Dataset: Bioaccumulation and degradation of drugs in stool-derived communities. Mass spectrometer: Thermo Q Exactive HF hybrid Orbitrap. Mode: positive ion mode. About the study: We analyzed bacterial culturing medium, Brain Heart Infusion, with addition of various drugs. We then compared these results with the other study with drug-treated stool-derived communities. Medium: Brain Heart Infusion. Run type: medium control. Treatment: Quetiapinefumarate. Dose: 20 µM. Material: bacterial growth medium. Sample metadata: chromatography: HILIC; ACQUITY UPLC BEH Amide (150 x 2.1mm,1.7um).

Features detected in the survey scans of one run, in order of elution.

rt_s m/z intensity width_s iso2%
60 267.134 4.5e5 9 -
60 279.134 4.1e5 12 -
60 401.276 3.6e5 4 -
60 191.111 3.5e5 4 -
61 197.129 2.4e6 11 -
61 269.150 9.5e5 6 -
61 120.066 6.2e5 23 -
61 154.159 5.8e5 10 -
61 257.007 5.4e5 6 -
61 472.313 4.3e5 6 -
61 347.054 3.6e5 3 -
61 314.044 3.6e5 4 -
61 169.079 2.7e6 6 -
61 287.208 1.5e6 7 -
61 107.061 5.5e5 5 -
61 368.158 4.5e5 4 -
61 314.207 3.9e5 6 -
62 257.150 2.1e6 12 -
62 265.191 1.0e6 5 -
62 441.271 9.4e5 11 -
62 345.166 8.8e5 8 -
62 228.087 6.7e5 7 -
62 268.118 5.5e5 10 -
62 223.108 5.3e5 8 -
62 144.138 5.3e5 11 -
62 390.203 4.3e5 8 -
62 449.217 4.1e5 8 -
62 309.064 4.1e5 8 -
62 89.507 3.9e5 5 -
62 372.064 3.8e5 4 -
62 352.185 1.5e6 9 -
62 449.237 1.5e6 7 -
62 259.108 1.2e6 6 -
62 243.113 6.5e5 6 -
62 299.160 5.7e5 5 -
62 277.086 3.9e5 5 -
62 277.118 1.6e6 5 -
62 184.097 1.2e6 5 -
62 289.176 8.1e5 10 -
62 465.107 6.4e5 3 -
63 197.092 3.4e6 6 18
63 146.118 2.4e6 4 -
63 140.071 2.0e6 16 -
63 139.050 1.2e6 4 -
63 212.128 7.6e5 9 -
63 217.118 6.3e5 7 -
63 165.102 5.3e5 12 -
63 128.107 1.0e6 11 -
63 236.101 7.8e5 6 -
63 188.092 7.2e5 4 -
63 522.165 5.0e5 4 -
63 154.050 4.9e5 6 -
63 268.073 4.8e5 6 -
63 127.087 4.0e5 5 -
63 205.097 4.0e5 5 -
64 245.150 2.3e6 10 -
64 440.214 1.5e6 4 -
64 507.118 1.8e6 3 -
64 363.075 7.9e5 6 -
64 184.116 4.1e5 11 -
64 215.139 4.7e6 20 -
64 322.049 4.2e6 5 6
64 453.198 3.5e6 3 -
64 186.124 2.0e6 7 -
64 229.064 8.4e5 6 -
64 274.176 6.4e5 9 -
64 202.107 5.9e5 4 -
64 222.080 5.4e5 7 -
64 283.129 5.1e5 5 -
64 281.022 4.8e5 3 -
64 472.186 3.7e5 5 -
65 261.091 2.9e6 5 -
65 249.085 1.4e6 4 -
65 541.105 7.9e5 3 -
65 158.129 6.5e5 7 -
65 167.082 5.1e5 10 -
65 241.118 3.8e5 8 -
66 240.134 4.5e5 8 -
66 356.036 8.8e5 5 -
66 105.066 7.1e5 6 -
66 198.124 4.0e6 7 -
66 229.133 3.7e6 9 -
66 163.123 3.4e6 7 -
66 438.199 2.4e6 4 -
66 154.086 1.6e6 16 -
66 138.091 8.5e5 12 -
66 460.180 8.1e5 3 -
66 492.118 7.3e5 4 -
66 232.083 7.1e5 9 -
66 473.261 5.2e5 13 -
66 509.134 5.0e5 4 -
66 648.327 4.5e5 9 -
66 374.229 3.7e5 15 -
66 204.150 3.6e5 5 -
66 185.071 3.5e5 7 -
67 234.085 2.9e6 7 -
67 152.071 1.4e6 8 -
67 116.107 8.1e5 7 -
67 243.148 7.6e5 5 -
67 526.105 6.8e5 5 -
67 136.043 6.6e5 6 -
67 214.107 6.2e5 9 -
67 218.154 4.0e5 50 -
67 247.111 3.0e6 11 -
67 126.055 2.0e6 9 -
67 324.064 1.3e6 5 -
67 258.134 7.0e5 17 -
67 84.045 6.4e5 9 -
67 289.155 3.8e5 15 -
67 365.091 3.7e5 6 -
67 212.115 3.6e5 4 -
68 212.093 6.4e5 6 -
68 158.081 4.7e6 4 -
68 60.045 2.9e6 35 -
68 153.066 2.2e6 4 -
68 193.058 1.1e6 4 -
68 494.134 6.2e5 9 -
68 198.087 5.7e5 6 -
68 190.098 4.5e5 9 -
68 72.045 3.9e5 8 -
68 98.060 3.6e5 6 -
68 355.187 3.5e5 11 -
68 227.085 3.5e5 11 -
68 176.092 1.4e6 4 -
68 279.083 4.3e5 9 -
68 404.154 4.2e5 4 -
69 171.084 1.8e6 8 -
69 213.100 8.3e5 6 -
69 423.199 7.6e5 6 -
69 271.177 6.8e5 7 -
70 125.071 3.2e6 21 -
70 166.098 3.1e6 17 -
70 100.040 1.5e6 6 -
70 307.049 9.9e5 6 -
70 213.087 9.8e5 6 -
70 253.118 8.0e5 13 -
70 477.118 7.8e5 5 -
70 181.080 7.2e5 9 -
70 251.176 6.4e5 10 -
70 209.129 4.0e5 11 -
70 445.181 3.9e5 5 -
70 371.229 3.8e5 11 -
70 267.078 3.2e6 8 6
70 248.101 1.7e6 7 -
70 283.051 7.5e5 8 -
70 247.100 4.6e5 7 -
70 312.028 1.2e6 6 -
70 129.066 1.1e6 6 -
70 250.116 7.1e5 9 -
71 117.066 3.6e5 8 -
71 74.097 4.6e6 6 -
71 293.113 2.8e6 6 -
71 215.118 2.1e6 9 -
71 260.106 1.4e6 10 -
71 233.113 1.1e6 13 -
71 171.149 8.0e5 87 -
71 207.124 7.0e5 42 -
71 314.090 6.7e5 10 -
71 509.212 4.8e5 4 -
71 61.274 4.7e5 9 -
71 541.149 3.6e5 4 -
72 263.124 1.7e6 7 -
72 150.111 9.0e5 7 -
72 61.273 6.5e5 9 -
72 487.230 4.7e5 6 -
72 303.149 4.1e5 9 -
72 282.120 4.5e6 9 -
72 74.097 3.1e6 3 -
73 206.056 6.3e5 6 -
73 323.112 3.6e5 11 -
73 328.915 3.9e5 14 -
73 139.123 1.4e6 8 -
73 156.113 1.1e6 8 -
73 295.111 6.8e5 10 -
73 283.123 4.9e5 8 -
73 281.186 4.8e5 8 -
73 139.963 4.2e5 11 -
74 111.092 4.2e6 8 -
74 214.134 9.0e5 10 -
74 177.139 6.6e5 7 -
74 273.192 3.8e5 7 -
74 321.192 1.4e6 7 -
74 376.059 5.3e5 7 -
74 231.080 5.1e5 8 -
74 278.186 5.0e5 7 -
74 338.342 4.5e5 34 -
74 182.093 4.1e5 7 -
74 207.149 3.5e5 11 -
75 298.116 3.8e6 10 -
75 120.081 2.7e6 10 -
75 211.108 2.0e6 11 -
75 231.134 1.6e6 14 -
75 127.039 1.6e6 8 -
75 239.139 9.2e5 9 -
75 311.074 7.3e5 8 -
75 222.087 7.2e5 6 -
75 296.122 6.4e5 13 -
75 69.033 5.1e5 8 -
75 69.034 3.9e5 8 -
75 447.199 3.9e5 9 -
